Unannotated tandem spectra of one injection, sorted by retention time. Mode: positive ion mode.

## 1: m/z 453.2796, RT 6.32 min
[453.275, 100] [451.411, 36] [451.283, 13] [450.409, 59]
[449.257, 12] [431.246, 15] [417.770, 15] [417.269, 19]
[415.284, 20] [367.219, 22] [357.283, 18] [353.202, 13]
[335.192, 20] [320.298, 16] [201.100, 13] [181.088, 9]
[175.153, 9] [163.154, 9] [159.123, 16] [149.139, 9]
[149.101, 9] [147.122, 17] [145.107, 10] [131.078, 12]
[121.107, 12] [109.106, 10] [100.081, 24] [95.092, 14]

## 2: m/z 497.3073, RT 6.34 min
[497.312, 100] [495.308, 24] [494.334, 3] [481.331, 4]
[479.316, 6] [467.271, 4] [462.287, 3] [461.796, 13]
[461.292, 22] [449.262, 6] [433.284, 4] [431.253, 4]
[385.226, 6] [367.218, 8] [358.287, 3] [357.284, 4]
[355.227, 3] [353.204, 5] [334.245, 4] [333.243, 9]
[275.204, 3] [184.079, 9] [180.078, 2] [159.122, 3]
[149.103, 3] [135.122, 3] [131.076, 7] [104.112, 5]

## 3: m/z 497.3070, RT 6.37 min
[495.309, 100] [494.293, 10] [481.331, 13] [479.310, 10]
[467.277, 12] [461.794, 10] [461.297, 19] [457.237, 11]
[449.255, 16] [433.280, 11] [431.252, 9] [413.238, 8]
[385.230, 9] [367.219, 33] [353.205, 11] [349.213, 7]
[335.196, 8] [333.244, 16] [317.242, 6] [184.078, 31]
[179.075, 7] [163.154, 7] [161.138, 16] [159.120, 10]
[131.077, 6] [109.110, 8] [104.115, 8] [93.079, 7]

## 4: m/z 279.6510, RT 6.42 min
[258.044, 9] [246.993, 9] [240.101, 10] [228.984, 14]
[225.136, 15] [216.983, 19] [198.972, 22] [192.963, 11]
[190.968, 18] [184.079, 100] [180.962, 31] [172.956, 23]
[162.954, 11] [154.947, 21] [149.020, 15] [139.038, 13]
[136.939, 15] [131.007, 25] [125.007, 30] [121.106, 12]
[118.928, 12] [112.997, 18] [109.107, 11] [107.091, 11]
[104.114, 56] [86.104, 22] [81.078, 12] [67.063, 9]

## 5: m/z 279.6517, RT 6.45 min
[271.127, 10] [257.113, 10] [228.978, 14] [225.136, 20]
[216.982, 20] [210.972, 10] [198.972, 10] [184.079, 100]
[180.964, 12] [177.091, 13] [172.957, 17] [171.093, 9]
[162.952, 11] [154.945, 17] [149.019, 11] [136.938, 25]
[131.008, 23] [125.006, 24] [112.998, 13] [109.108, 13]
[107.093, 12] [104.114, 36] [95.092, 20] [93.077, 11]
[91.060, 8] [86.102, 15] [81.076, 9] [79.062, 10]

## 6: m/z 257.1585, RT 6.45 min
[253.114, 23] [234.142, 24] [225.136, 100] [217.079, 40]
[216.133, 27] [207.127, 21] [203.062, 23] [197.108, 32]
[193.042, 25] [184.100, 35] [178.099, 36] [177.090, 34]
[170.083, 62] [163.077, 23] [161.137, 21] [157.074, 22]
[150.068, 29] [144.068, 22] [143.060, 29] [130.052, 29]
[121.107, 26] [119.092, 32] [107.092, 57] [105.076, 43]
[95.091, 39] [93.077, 49] [91.061, 27] [81.078, 23]

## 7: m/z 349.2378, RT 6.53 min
[349.239, 100] [347.191, 17] [333.173, 9] [325.210, 8]
[209.003, 7] [190.990, 9] [177.009, 7] [172.983, 7]
[161.137, 7] [143.091, 8] [135.000, 10] [133.106, 14]
[123.049, 11] [116.992, 12] [107.091, 7] [98.982, 33]
[95.091, 7]

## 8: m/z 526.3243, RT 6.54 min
[526.325, 100] [493.290, 1] [491.320, 6] [490.816, 18]
[490.765, 2] [490.312, 34] [467.275, 1] [461.299, 1]
[449.260, 1] [431.248, 1] [337.256, 1] [327.181, 1]
[284.170, 1] [259.141, 2] [230.120, 4] [201.104, 3]
[194.113, 2] [181.085, 1] [180.078, 2] [174.101, 1]
[165.096, 7] [161.137, 1] [147.121, 1] [142.032, 5]
[132.079, 1] [131.076, 8] [109.107, 2] [103.080, 1]

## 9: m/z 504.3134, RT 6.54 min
[504.313, 100] [502.359, 5] [501.355, 11] [483.349, 2]
[469.304, 7] [468.803, 19] [468.299, 28] [467.272, 2]
[466.299, 2] [449.258, 2] [369.197, 2] [337.275, 2]
[327.180, 3] [259.141, 4] [230.121, 3] [223.139, 2]
[222.158, 2] [201.101, 4] [194.111, 2] [189.087, 2]
[184.079, 4] [181.086, 4] [172.079, 2] [160.066, 2]
[151.081, 2] [135.123, 2] [131.076, 12] [104.114, 2]

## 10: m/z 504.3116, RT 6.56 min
[504.312, 100] [502.362, 6] [501.356, 12] [484.343, 2]
[469.306, 11] [468.800, 21] [468.301, 34] [466.300, 2]
[385.204, 1] [353.193, 2] [351.185, 2] [262.150, 2]
[259.143, 3] [240.103, 1] [230.124, 3] [202.105, 2]
[201.102, 7] [194.112, 2] [184.078, 7] [181.087, 2]
[180.074, 2] [173.142, 2] [160.064, 2] [131.077, 12]
[125.005, 2] [104.114, 6] [103.081, 2] [95.092, 2]

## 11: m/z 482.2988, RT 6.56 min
[482.297, 100] [480.327, 3] [480.284, 3] [479.282, 4]
[463.280, 5] [447.295, 5] [446.790, 18] [446.287, 28]
[398.277, 4] [397.272, 7] [385.222, 3] [369.206, 3]
[315.233, 3] [309.301, 3] [308.299, 13] [259.144, 3]
[230.118, 4] [223.131, 3] [189.131, 4] [184.079, 7]
[181.089, 3] [149.102, 7] [147.126, 3] [131.075, 8]
[126.026, 3] [109.106, 3] [104.113, 3] [103.083, 3]

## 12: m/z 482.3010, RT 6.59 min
[482.298, 100] [480.356, 2] [480.285, 3] [479.284, 7]
[465.295, 4] [464.290, 3] [463.288, 2] [447.294, 4]
[446.794, 11] [446.288, 22] [399.257, 3] [397.276, 10]
[353.210, 4] [334.243, 3] [333.241, 7] [309.297, 3]
[308.298, 7] [256.163, 3] [203.150, 2] [201.103, 4]
[189.135, 5] [184.079, 4] [161.137, 2] [150.106, 2]
[149.101, 8] [131.074, 4] [117.077, 3] [104.115, 2]

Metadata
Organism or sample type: Mus musculus
Acquired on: impact
Study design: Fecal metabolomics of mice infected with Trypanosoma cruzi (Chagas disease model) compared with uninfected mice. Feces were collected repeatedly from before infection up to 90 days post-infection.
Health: Chagas disease (infected)
Material: feces
Latitude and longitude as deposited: 32.84 N, 117.26 W
Method: LC-MS C18 positive ESI, maXis Impact
Treatment: Trypanosoma cruzi infection (CL+Luc)
Time: day 64 post-infection
Infection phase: post
Extract: 50% methanol
Keywords: Chagas, fecal, Trypanosoma cruzi
